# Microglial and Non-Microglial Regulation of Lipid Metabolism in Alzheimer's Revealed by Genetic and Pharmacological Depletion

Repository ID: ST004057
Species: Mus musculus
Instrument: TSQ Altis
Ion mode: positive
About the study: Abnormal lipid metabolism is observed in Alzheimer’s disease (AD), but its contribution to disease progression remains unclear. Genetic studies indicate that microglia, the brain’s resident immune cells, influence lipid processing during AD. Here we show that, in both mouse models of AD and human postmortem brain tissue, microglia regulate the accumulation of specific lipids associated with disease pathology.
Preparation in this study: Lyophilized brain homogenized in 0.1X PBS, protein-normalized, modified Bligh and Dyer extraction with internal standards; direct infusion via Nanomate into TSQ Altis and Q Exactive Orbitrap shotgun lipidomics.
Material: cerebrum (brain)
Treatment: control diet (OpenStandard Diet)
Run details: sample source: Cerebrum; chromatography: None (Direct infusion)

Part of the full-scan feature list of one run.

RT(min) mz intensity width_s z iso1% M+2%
0.07 492.9 6.0e5 6 - - -
0.07 515.9 4.3e5 8 - - -
0.07 568.0 4.0e5 9 - - -
0.07 750.6 1.3e5 5 - - -
0.09 507.6 4.8e5 7 - - -
0.09 710.2 1.9e5 7 - - -
0.09 501.6 1.9e5 7 - - -
0.10 554.9 3.0e5 7 - - -
0.11 528.5 1.2e6 7 - - -
0.11 511.6 3.3e5 7 - - -
0.11 526.6 2.9e5 6 - - -
0.12 578.2 2.0e6 7 1 54 -
0.12 574.8 1.5e6 7 - - -
0.12 574.1 1.2e6 7 - - -
0.12 563.8 1.0e6 7 - - -
0.12 489.0 2.1e5 9 - - -
0.12 715.7 1.7e5 6 - - -
0.14 556.5 1.3e6 7 - - -
0.14 560.5 6.4e5 6 - - -
0.14 547.0 3.9e5 4 - - -
0.14 484.5 3.5e5 4 - - -
0.14 603.1 3.2e5 6 - - -
0.14 663.8 2.9e5 4 - - -
0.14 546.0 2.7e5 7 - - -
0.15 656.1 7.3e5 8 - - -
0.15 505.9 4.3e5 3 - - -
0.15 604.7 4.1e5 7 - - -
0.15 609.0 3.5e5 6 - - -
0.15 641.0 2.5e5 7 - - -
0.15 483.4 2.4e5 5 - - -
0.15 607.9 2.3e5 6 - - -
0.16 616.5 2.0e6 6 - - -
0.16 586.9 1.2e6 4 - - -
0.16 629.5 1.1e6 6 - - -
0.16 588.0 1.0e6 4 - - -
0.16 581.0 7.6e5 6 - - -
0.16 650.6 1.3e5 7 - - -
0.17 630.4 1.4e6 4 - - -
0.17 621.8 4.5e5 5 - - -
0.17 611.0 2.2e5 7 - - -
